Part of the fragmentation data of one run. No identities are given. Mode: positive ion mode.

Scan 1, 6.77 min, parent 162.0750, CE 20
74.0605 <100%>

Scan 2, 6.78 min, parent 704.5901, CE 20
184.0725 <100%>, 185.0756 <5%>, 496.3387 <3%>, 701.5615 <4%>, 702.5717 <6%>, 704.5806 <20%>

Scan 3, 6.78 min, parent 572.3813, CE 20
565.3560 <100%>, 565.8578 <50%>, 570.3632 <38%>

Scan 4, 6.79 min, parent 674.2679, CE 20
184.0721 <100%>, 480.2217 <13%>, 498.2328 <15%>, 674.2636 <34%>

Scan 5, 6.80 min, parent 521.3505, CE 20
86.0961 <3%>, 104.1068 <79%>, 184.0721 <100%>, 185.0757 <4%>, 506.3590 <5%>, 521.3443 <3%>

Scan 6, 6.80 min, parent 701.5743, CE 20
184.0723 <100%>, 185.0754 <6%>, 683.4290 <4%>, 683.9369 <4%>

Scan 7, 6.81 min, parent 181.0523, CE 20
69.0329 <100%>

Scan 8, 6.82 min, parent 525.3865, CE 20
86.0963 <4%>, 104.1069 <78%>, 105.1103 <5%>, 184.0722 <100%>, 185.0755 <7%>, 506.3605 <7%>, 522.3544 <5%>, 523.3588 <13%>

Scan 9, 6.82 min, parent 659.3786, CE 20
412.2816 <34%>, 413.3029 <17%>, 430.2942 <88%>, 431.2976 <38%>, 448.3045 <100%>, 449.3077 <31%>, 466.3178 <50%>, 467.3190 <21%>, 641.8940 <22%>, 642.3456 <50%>, 643.3496 <17%>, 659.3767 <18%>

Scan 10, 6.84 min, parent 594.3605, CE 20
585.3513 <99%>, 586.3629 <100%>

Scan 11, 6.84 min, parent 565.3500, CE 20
104.1080 <100%>

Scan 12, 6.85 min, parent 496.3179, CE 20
86.0962 <3%>, 104.1069 <68%>, 105.1104 <4%>, 184.0724 <100%>, 185.0758 <5%>, 478.3291 <6%>

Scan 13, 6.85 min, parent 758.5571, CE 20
184.0725 <83%>, 738.9716 <5%>, 743.4288 <6%>, 758.5682 <100%>

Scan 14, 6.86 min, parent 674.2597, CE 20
184.0724 <100%>, 480.2224 <10%>, 498.2342 <12%>, 674.2688 <33%>

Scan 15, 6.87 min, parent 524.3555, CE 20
86.0961 <3%>, 104.1069 <81%>, 105.1102 <4%>, 184.0725 <100%>, 185.0760 <5%>, 506.3602 <6%>, 522.3555 <37%>

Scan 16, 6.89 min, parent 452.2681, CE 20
81.0699 <9%>, 95.0854 <15%>, 98.9840 <24%>, 104.1075 <14%>, 109.1008 <10%>, 155.0096 <66%>, 173.0197 <18%>, 245.2251 <10%>, 263.2361 <29%>, 265.2512 <13%>, 337.2730 <100%>, 338.2764 <20%>, 339.2879 <64%>, 340.2933 <12%>, 417.2397 <42%>, 418.2422 <11%>, 419.2547 <47%>, 420.2593 <10%>

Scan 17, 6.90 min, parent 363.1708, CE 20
181.0516 <100%>

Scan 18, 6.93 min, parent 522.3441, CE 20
86.0966 <3%>, 104.1070 <82%>, 105.1101 <4%>, 184.0723 <100%>, 185.0754 <5%>, 506.3616 <5%>, 520.3398 <10%>

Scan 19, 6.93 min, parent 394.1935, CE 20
120.0806 <75%>, 155.0094 <100%>, 235.1073 <46%>, 394.1929 <31%>

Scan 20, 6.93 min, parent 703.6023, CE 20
184.0723 <100%>, 185.0758 <6%>, 683.9295 <3%>, 701.5604 <8%>

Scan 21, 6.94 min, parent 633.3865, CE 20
94.0647 <28%>, 496.3414 <100%>, 497.3426 <27%>, 627.8978 <13%>

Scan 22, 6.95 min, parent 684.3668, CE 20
676.4194 <100%>, 676.9233 <88%>

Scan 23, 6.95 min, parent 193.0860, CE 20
138.0536 <100%>

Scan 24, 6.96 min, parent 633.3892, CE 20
94.0650 <19%>, 104.1075 <7%>, 184.0718 <9%>, 496.3400 <100%>, 497.3443 <21%>, 589.3973 <7%>, 627.8926 <11%>

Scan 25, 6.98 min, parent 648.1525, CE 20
184.0721 <97%>, 217.0171 <59%>, 235.0943 <49%>, 285.0395 <46%>, 315.0517 <100%>

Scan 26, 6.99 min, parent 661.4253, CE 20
94.0650 <33%>, 430.2966 <60%>, 431.2951 <28%>, 448.3041 <64%>, 449.3092 <19%>, 466.3172 <33%>, 496.3396 <20%>, 522.3559 <42%>, 524.3693 <100%>, 525.3723 <25%>, 642.3471 <29%>, 659.3740 <18%>

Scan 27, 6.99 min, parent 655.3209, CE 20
113.0343 <45%>, 155.0077 <33%>, 313.2727 <46%>, 393.2384 <100%>, 430.2911 <50%>, 448.3052 <56%>, 522.3552 <35%>

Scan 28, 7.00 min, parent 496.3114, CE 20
86.0962 <3%>, 104.1069 <74%>, 105.1104 <4%>, 184.0723 <100%>, 185.0759 <5%>, 478.3294 <6%>

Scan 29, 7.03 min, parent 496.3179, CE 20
86.0963 <4%>, 104.1068 <75%>, 105.1102 <4%>, 184.0723 <100%>, 185.0752 <5%>, 478.3303 <6%>

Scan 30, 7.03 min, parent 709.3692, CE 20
462.2641 <40%>, 480.2780 <100%>, 481.2807 <36%>, 498.2942 <42%>, 516.2992 <41%>, 692.3253 <34%>

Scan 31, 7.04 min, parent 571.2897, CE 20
137.0449 <100%>, 138.0492 <8%>

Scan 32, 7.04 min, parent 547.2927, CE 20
104.1073 <17%>, 137.0452 <100%>, 184.0732 <13%>

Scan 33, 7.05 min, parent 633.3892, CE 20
94.0649 <23%>, 496.3384 <100%>, 497.3427 <27%>

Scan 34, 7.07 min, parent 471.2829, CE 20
95.0855 <9%>, 98.9837 <6%>, 155.0095 <45%>, 239.2360 <11%>, 313.2726 <82%>, 314.2769 <21%>, 391.2212 <7%>, 393.2386 <100%>, 394.2436 <18%>

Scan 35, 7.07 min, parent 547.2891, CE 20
104.1069 <10%>, 137.0452 <100%>, 138.0502 <6%>, 184.0721 <13%>

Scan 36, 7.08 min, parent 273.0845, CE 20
94.0645 <6%>, 137.0449 <100%>, 138.0538 <29%>

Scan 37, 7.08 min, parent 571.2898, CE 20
137.0452 <100%>, 138.0521 <3%>

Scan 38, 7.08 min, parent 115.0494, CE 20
86.0602 <100%>

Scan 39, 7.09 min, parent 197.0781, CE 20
110.0347 <4%>, 137.0450 <100%>, 138.0509 <6%>

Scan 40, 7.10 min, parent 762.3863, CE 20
137.0446 <42%>, 184.0722 <100%>, 518.3253 <22%>, 759.5701 <77%>, 760.5862 <83%>

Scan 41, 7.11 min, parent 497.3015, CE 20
86.0962 <5%>, 104.1069 <79%>, 105.1102 <4%>, 155.0095 <4%>, 184.0723 <100%>, 185.0757 <6%>, 478.3288 <7%>

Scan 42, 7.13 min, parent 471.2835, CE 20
71.0847 <5%>, 85.1011 <6%>, 95.0854 <6%>, 98.9841 <8%>, 109.1017 <5%>, 155.0098 <55%>, 173.0210 <8%>, 239.2362 <14%>, 311.2580 <7%>, 313.2729 <87%>, 314.2771 <23%>, 393.2394 <100%>, 394.2438 <23%>, 411.2485 <5%>, 469.3127 <5%>

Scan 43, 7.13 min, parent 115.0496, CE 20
86.0608 <100%>

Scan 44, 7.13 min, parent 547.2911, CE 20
104.1069 <8%>, 137.0451 <100%>, 184.0722 <13%>

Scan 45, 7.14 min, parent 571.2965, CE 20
137.0452 <100%>, 138.0508 <8%>

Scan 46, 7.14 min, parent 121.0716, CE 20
79.0497 <100%>

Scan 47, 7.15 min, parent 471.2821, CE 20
71.0853 <4%>, 98.9840 <10%>, 155.0096 <58%>, 173.0203 <7%>, 239.2357 <10%>, 311.2576 <5%>, 313.2730 <98%>, 314.2782 <24%>, 391.2230 <5%>, 393.2399 <100%>, 394.2448 <20%>, 411.2543 <4%>

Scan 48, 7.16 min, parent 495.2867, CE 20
86.0962 <5%>, 104.1070 <81%>, 105.1099 <5%>, 155.0092 <5%>, 184.0723 <100%>, 185.0757 <4%>, 337.2724 <4%>, 478.3299 <8%>

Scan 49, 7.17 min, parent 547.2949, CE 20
104.1073 <21%>, 137.0451 <100%>, 184.0738 <16%>

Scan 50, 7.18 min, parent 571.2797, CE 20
137.0448 <100%>

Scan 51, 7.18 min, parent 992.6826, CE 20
496.3386 <42%>, 497.3448 <12%>, 992.6759 <100%>

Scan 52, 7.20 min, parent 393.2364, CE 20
120.0793 <57%>, 155.0090 <100%>

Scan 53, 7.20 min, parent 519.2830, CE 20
86.0967 <4%>, 104.1072 <96%>, 105.1105 <3%>, 184.0723 <100%>, 185.0739 <3%>, 287.2387 <3%>, 361.2717 <4%>, 459.2493 <3%>, 504.3451 <8%>

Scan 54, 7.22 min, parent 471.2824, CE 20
71.0850 <6%>, 95.0851 <7%>, 98.9839 <7%>, 109.1005 <5%>, 155.0095 <49%>, 173.0198 <6%>, 239.2358 <10%>, 311.2575 <4%>, 313.2727 <83%>, 314.2761 <20%>, 391.2260 <6%>, 393.2398 <100%>, 394.2434 <20%>

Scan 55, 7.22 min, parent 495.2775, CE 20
86.0962 <3%>, 104.1069 <79%>, 105.1104 <4%>, 155.0096 <5%>, 184.0724 <100%>, 185.0757 <6%>, 337.2726 <4%>, 478.3297 <7%>

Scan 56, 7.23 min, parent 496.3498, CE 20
86.0962 <4%>, 104.1069 <77%>, 105.1105 <4%>, 155.0092 <5%>, 184.0723 <100%>, 185.0753 <5%>, 337.2729 <3%>, 478.3281 <7%>

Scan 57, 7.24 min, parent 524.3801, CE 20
86.0961 <4%>, 104.1071 <91%>, 105.1104 <5%>, 184.0723 <100%>, 185.0762 <5%>, 506.3616 <7%>, 522.3555 <38%>

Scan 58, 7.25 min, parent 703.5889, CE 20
184.0723 <100%>, 185.0756 <5%>, 701.5582 <10%>

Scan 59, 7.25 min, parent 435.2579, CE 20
98.9839 <53%>, 155.0108 <100%>, 337.2723 <65%>, 339.2893 <50%>

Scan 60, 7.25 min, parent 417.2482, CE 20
155.0103 <100%>

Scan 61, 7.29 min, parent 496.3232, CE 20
86.0964 <5%>, 104.1069 <81%>, 105.1107 <4%>, 155.0097 <4%>, 184.0722 <100%>, 185.0760 <6%>, 337.2739 <3%>, 478.3289 <7%>

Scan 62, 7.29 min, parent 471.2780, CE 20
98.9843 <9%>, 104.1074 <6%>, 109.1009 <5%>, 155.0093 <61%>, 173.0194 <8%>, 239.2358 <19%>, 313.2732 <100%>, 314.2765 <24%>, 391.2267 <7%>, 393.2400 <94%>, 394.2439 <22%>, 411.2575 <6%>

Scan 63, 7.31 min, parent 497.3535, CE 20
86.0963 <4%>, 104.1070 <77%>, 105.1101 <5%>, 155.0099 <4%>, 184.0725 <100%>, 185.0757 <6%>, 478.3293 <7%>

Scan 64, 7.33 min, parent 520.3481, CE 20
86.0962 <4%>, 104.1072 <93%>, 105.1102 <3%>, 184.0726 <100%>, 185.0764 <5%>, 258.1081 <3%>, 504.3458 <5%>, 506.3622 <6%>

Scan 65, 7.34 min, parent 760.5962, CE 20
184.0719 <100%>, 758.5680 <93%>

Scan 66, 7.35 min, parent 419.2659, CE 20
155.0090 <100%>

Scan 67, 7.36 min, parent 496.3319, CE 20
86.0961 <4%>, 104.1070 <81%>, 105.1104 <4%>, 184.0723 <100%>, 185.0760 <6%>, 478.3278 <8%>

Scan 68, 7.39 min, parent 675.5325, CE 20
184.0724 <100%>

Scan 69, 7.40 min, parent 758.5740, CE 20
184.0723 <86%>, 758.5685 <100%>

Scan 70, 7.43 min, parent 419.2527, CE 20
155.0083 <100%>

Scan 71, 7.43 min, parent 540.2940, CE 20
104.1076 <40%>, 155.0095 <72%>, 313.2723 <68%>, 393.2408 <100%>, 538.3890 <41%>

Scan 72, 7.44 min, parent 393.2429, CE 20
155.0094 <100%>

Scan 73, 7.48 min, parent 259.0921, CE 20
84.0442 <35%>, 130.0493 <100%>, 131.0523 <6%>

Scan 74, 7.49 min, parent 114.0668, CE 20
70.0652 <100%>

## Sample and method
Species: Homo sapiens
MS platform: Bruker Impact II QqTOF
Preparation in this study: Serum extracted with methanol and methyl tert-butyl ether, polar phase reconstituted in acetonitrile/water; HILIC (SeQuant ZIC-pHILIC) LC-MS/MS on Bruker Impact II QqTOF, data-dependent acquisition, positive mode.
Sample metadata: material: serum; clinical group: decompensated NAFLD-related cirrhosis; method: HILIC; SeQuant ZIC-pHILIC Column; Bruker Impact II QqTOF; chromatography: HILIC; SeQuant ZIC-pHILIC Column
Study: Cirrhosis-related metabolomics study
Repository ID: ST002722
